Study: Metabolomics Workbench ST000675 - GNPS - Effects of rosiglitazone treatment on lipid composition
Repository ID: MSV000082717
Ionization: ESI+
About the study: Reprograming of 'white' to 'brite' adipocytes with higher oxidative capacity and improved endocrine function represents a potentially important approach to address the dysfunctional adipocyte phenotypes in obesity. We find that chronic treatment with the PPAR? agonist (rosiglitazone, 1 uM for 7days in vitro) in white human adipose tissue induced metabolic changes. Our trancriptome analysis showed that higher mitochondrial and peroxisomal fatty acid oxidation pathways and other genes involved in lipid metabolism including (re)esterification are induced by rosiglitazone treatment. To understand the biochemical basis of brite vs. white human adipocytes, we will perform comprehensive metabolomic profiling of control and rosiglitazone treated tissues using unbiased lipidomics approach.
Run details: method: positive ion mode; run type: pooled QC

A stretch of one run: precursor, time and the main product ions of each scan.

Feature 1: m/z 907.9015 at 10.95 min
strong (>30%): 606.5522 605.5484 608.5668 634.5841 607.5649 578.5217
medium (5-30%): 577.5184 633.5807 580.5378 579.5347

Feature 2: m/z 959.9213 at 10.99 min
strong (>30%): 660.6005 659.5980 604.5388 632.5705 603.5359
medium (5-30%): 631.5664 942.8564 686.6172 662.6169 576.5088

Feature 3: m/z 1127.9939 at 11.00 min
strong (>30%): 1127.9965 854.7302
medium (5-30%): 828.7125 856.7442 853.7274 576.5067 574.4885 573.4868
weak (<5%): 575.5045 600.5065

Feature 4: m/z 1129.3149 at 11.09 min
strong (>30%): 855.7418 575.5027 601.5181 577.5181 573.4863
medium (5-30%): 829.7270 599.5031 857.7576 549.4869 603.5330

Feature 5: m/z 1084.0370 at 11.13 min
strong (>30%): 1067.0085 784.7530 786.7655
medium (5-30%): 810.7687 812.7874
weak (<5%): 782.7548 1084.0410 802.7759 502.4948 782.7258

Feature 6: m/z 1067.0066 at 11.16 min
strong (>30%): 1067.0013 784.7530
medium (5-30%): 810.7672 786.7755 782.7399
weak (<5%): 802.7672 812.7987 696.5636 754.7158 965.8444

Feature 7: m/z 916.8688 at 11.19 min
strong (>30%): 916.8619 619.6026 617.5858 645.6183
medium (5-30%): 899.8405 643.6026 601.5176 671.6341 589.5537 591.5687

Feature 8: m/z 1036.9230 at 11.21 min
strong (>30%): 1036.9200
medium (5-30%): 1019.9044 687.6343 651.5369
weak (<5%): 689.6465 715.6617 737.6544 739.6559 739.6774 679.5557

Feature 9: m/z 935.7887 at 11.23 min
strong (>30%): 636.6008 662.6165 634.5851 606.5539 578.5223 635.5978 633.5809 605.5507 661.6122
medium (5-30%): 577.5185

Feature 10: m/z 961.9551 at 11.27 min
strong (>30%): 662.6160 604.5391 661.6135 688.6332 664.6332 576.5082 603.5358
medium (5-30%): 575.5040 663.6301 687.6294

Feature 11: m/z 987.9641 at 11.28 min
strong (>30%): 688.6323 690.6476 602.5229 601.5194 687.6287 689.6448
medium (5-30%): 970.8901 604.5390 603.5352 630.5562

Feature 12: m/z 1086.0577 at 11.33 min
strong (>30%): 1069.0242 786.7706
medium (5-30%): 812.7866 784.7527 814.8056 840.8143
weak (<5%): 756.7217 804.7836 868.8481 788.7833

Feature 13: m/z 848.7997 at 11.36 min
strong (>30%): 575.5032 549.4875 577.5189
medium (5-30%): 551.5009 603.5333
weak (<5%): 831.7452 550.4948 547.4724 576.5052

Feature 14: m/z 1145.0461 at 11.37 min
strong (>30%): 1145.0359
medium (5-30%): 871.7766 577.5192 615.5323 589.5181 601.5220 591.5391
weak (<5%): 575.5055 603.5306 605.5433

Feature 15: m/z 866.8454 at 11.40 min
strong (>30%): 593.5859 621.6185
medium (5-30%): 565.5604 262.2536 579.5304 584.5753 586.5890 264.2696 537.5217 593.5333

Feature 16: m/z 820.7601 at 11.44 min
strong (>30%): 547.4700 521.4556 575.5062 549.4874 523.4709
medium (5-30%): 603.5320 577.5173 803.7206
weak (<5%): 520.4454 519.4418

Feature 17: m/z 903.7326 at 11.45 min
strong (>30%): 604.5405 603.5347
medium (5-30%): 903.7264 602.5228 606.5552 601.5203 605.5510 886.7946
weak (<5%): 630.5521 576.5093

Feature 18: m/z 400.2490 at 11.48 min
strong (>30%): 88.1134 400.2511
weak (<5%): 339.9794

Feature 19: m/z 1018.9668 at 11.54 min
strong (>30%): 1018.9613
medium (5-30%): 719.6792 718.6778 717.6733 604.5285 603.5256
weak (<5%): 605.5359 720.6904 721.6844 958.7309

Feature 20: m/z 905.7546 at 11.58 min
strong (>30%): 905.7571
medium (5-30%): 606.5519 605.5459 604.5374 603.5361
weak (<5%): 632.5688 578.5217 623.5012 888.8050 577.5159

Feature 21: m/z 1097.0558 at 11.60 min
strong (>30%): 840.8189 814.8019 868.8517 756.7285 842.8251
medium (5-30%): 812.8026 842.8565 612.5992 1079.9379 264.2668

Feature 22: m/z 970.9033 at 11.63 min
strong (>30%): 970.8901 601.5212 603.5341
medium (5-30%): 88.1129
weak (<5%): 629.5477 687.6299 685.6187 575.5098 352.3932 605.5403

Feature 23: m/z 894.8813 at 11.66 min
strong (>30%): 621.6170 649.6495 612.6111
medium (5-30%): 597.4882 877.7198 599.5027 262.2541 614.6198 264.2701 551.5082

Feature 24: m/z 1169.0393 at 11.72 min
strong (>30%): 1169.0513
medium (5-30%): 603.5322 1152.1038 869.7688 869.8474 895.8691 871.7728 895.7842
weak (<5%): 897.8693 995.8942

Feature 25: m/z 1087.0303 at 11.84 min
strong (>30%): 1087.0435
medium (5-30%): 88.1134 830.8156 830.8422
weak (<5%): 620.6478 1028.8751 787.7667 858.8608

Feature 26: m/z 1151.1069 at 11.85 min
strong (>30%): 868.8485 1151.1052 894.8643 870.8676
medium (5-30%): 866.8343 896.8801 612.6089 782.7344 810.7700 614.6180

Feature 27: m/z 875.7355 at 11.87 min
strong (>30%): 576.5059 602.5224 578.5235 575.5038 601.5187 577.5188
medium (5-30%): 858.7652 604.5389 603.5368
weak (<5%): 263.2343

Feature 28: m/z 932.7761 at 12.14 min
strong (>30%): 932.7818 633.5775
medium (5-30%): 605.5439 603.5367 631.5647 632.5702 604.5414
weak (<5%): 577.5140 102.1290 915.8120

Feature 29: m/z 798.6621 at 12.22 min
strong (>30%): 798.6661
medium (5-30%): 391.2854 525.4763 524.4711 781.5599
weak (<5%): 149.0227 279.1578 738.3992 747.5157 167.0344

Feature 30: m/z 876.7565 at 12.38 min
strong (>30%): 577.5179 603.5335
medium (5-30%): 576.5035 579.5255 575.5009
weak (<5%): 602.5223 578.5221 859.7709 605.5461

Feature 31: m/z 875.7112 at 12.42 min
strong (>30%): 576.5063 602.5226 578.5218 575.5026 601.5192 577.5193
medium (5-30%): 875.7108 604.5377 858.7643 603.5376

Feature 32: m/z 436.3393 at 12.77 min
strong (>30%): 436.3435 149.0232 391.2926
medium (5-30%): 88.1102 271.9785 375.9643 263.0620 353.1937 357.9301 149.0388

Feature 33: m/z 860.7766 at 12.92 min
strong (>30%): 860.7715
medium (5-30%): 563.5024 561.4840 601.5134 575.5027 587.4997 589.5197
weak (<5%): 603.5267 843.7391 573.4899

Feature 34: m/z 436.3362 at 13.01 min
strong (>30%): 436.3422 391.2885 149.0227
medium (5-30%): 271.9791 88.1135 375.9865 376.0139 167.0340
weak (<5%): 348.0342

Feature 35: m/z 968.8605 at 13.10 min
strong (>30%): 968.8622 883.7626
medium (5-30%): 910.7969 908.7850 88.1135
weak (<5%): 599.4933 910.7643 825.6854

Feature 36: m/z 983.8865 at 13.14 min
strong (>30%): 983.8825
medium (5-30%): 898.7402 901.7289 603.5238 923.7434 882.7785 877.7180 920.6057 603.5459 605.5397

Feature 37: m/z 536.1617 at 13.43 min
strong (>30%): 536.1627 281.0526
medium (5-30%): 326.9773 147.0661 441.1402 415.0424 500.9011 503.1012 341.0264 363.0792

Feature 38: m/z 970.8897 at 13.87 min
strong (>30%): 88.1134 845.5399 905.6446
medium (5-30%): 863.5645 875.5950 885.7689 601.5156 621.2927 935.6858 827.7078

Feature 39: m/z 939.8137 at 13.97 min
strong (>30%): 939.8151
medium (5-30%): 881.7501 854.7283 879.7341
weak (<5%): 895.7076 59.0641 853.6817 857.7643 881.8031 880.7050

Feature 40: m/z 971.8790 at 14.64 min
strong (>30%): 971.8803
medium (5-30%): 846.5419 906.6491 936.6934 88.1130
weak (<5%): 905.7466 622.2839 621.2932 876.5913 853.7247

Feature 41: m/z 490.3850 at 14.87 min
strong (>30%): 490.3910 100.1135
medium (5-30%): 88.1143 395.2275

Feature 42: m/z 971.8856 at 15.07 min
strong (>30%): 971.8793
medium (5-30%): 846.5598 906.6477 88.1146 876.6005 936.6585 846.5277
weak (<5%): 762.5041 936.6835 828.7126

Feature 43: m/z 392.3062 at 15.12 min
strong (>30%): 149.0235 150.0264
medium (5-30%): 167.0338 280.1635 168.0370
weak (<5%): 296.9128 271.9374 331.9542 71.0873 279.1580

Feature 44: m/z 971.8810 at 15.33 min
strong (>30%): 971.8765
medium (5-30%): 846.5359 88.1136 936.6944
weak (<5%): 876.5911 906.6359 621.2896 936.6758

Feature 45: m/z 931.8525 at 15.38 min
strong (>30%): 931.8497
medium (5-30%): 632.5690 631.5627 604.5403
weak (<5%): 914.8356 603.5153 634.5917 630.5473 602.5233 849.6956

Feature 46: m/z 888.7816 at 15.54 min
strong (>30%): 589.5192 591.5358 603.5356
medium (5-30%): 601.5270 615.5335 601.5025 871.7548 871.7902
weak (<5%): 575.5101 853.5898

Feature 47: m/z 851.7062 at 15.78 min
strong (>30%): 851.7095
medium (5-30%): 578.5223 577.5175 552.5078 551.5032
weak (<5%): 550.4921 549.4919 816.6819 816.6516 800.6151

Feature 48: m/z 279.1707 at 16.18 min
strong (>30%): 98.9767 149.0234 159.0327 158.9970 201.0460
medium (5-30%): 219.0541 219.0907 205.0856 158.0128 173.0509

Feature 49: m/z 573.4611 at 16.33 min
strong (>30%): 573.4655 59.0651
medium (5-30%): 538.3228 253.9845
weak (<5%): 252.9868

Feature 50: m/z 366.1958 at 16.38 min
strong (>30%): 279.0941 366.1989 88.1141
medium (5-30%): 201.0454 314.9240 331.9610 263.0187
weak (<5%): 296.9195 223.1019

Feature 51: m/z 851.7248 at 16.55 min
strong (>30%): 578.5216 577.5159 552.5093
medium (5-30%): 551.5013 816.6655 800.6268 550.4866 549.4869
weak (<5%): 579.5228 576.5028

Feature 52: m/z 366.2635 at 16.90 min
strong (>30%): 279.0931 88.1133
medium (5-30%): 201.0450 366.2635
weak (<5%): 263.0183 331.2534

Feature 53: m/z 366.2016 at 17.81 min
strong (>30%): 279.0922 366.2004 88.1134
medium (5-30%): 314.9269 331.9542 348.9764 201.0450 296.9127 263.0234
weak (<5%): 282.1773

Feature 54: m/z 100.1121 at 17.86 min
strong (>30%): 100.1148 83.0882 55.0581
medium (5-30%): 55.0677 58.0688 59.0657
weak (<5%): 58.0317 83.1101

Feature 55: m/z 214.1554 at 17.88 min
strong (>30%): 214.1516 197.1279 127.0885
medium (5-30%): 113.0346
weak (<5%): 168.0758

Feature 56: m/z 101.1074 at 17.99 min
strong (>30%): 101.1091 59.0642
medium (5-30%): 60.0487 84.0882 56.0583
weak (<5%): 82.9981 56.0682 55.0625 83.0911

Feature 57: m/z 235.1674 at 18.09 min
strong (>30%): 235.1695
medium (5-30%): 179.1043 216.9458 98.9754 192.8786 157.0183
weak (<5%): 217.0065 217.0419 57.0718 158.0145

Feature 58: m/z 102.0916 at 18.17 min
strong (>30%): 60.0481 102.0932
medium (5-30%): 60.0838 58.0675 74.0979

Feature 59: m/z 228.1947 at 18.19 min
strong (>30%): 228.1933 149.0583 105.0346 127.0895 211.1264
medium (5-30%): 147.1193 91.0572 83.0884 77.0393 109.1000

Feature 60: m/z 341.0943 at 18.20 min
strong (>30%): 341.0945
medium (5-30%): 158.8999 194.9221 322.9886 296.9625 91.0612 236.9358 214.9507 296.8652 280.9567
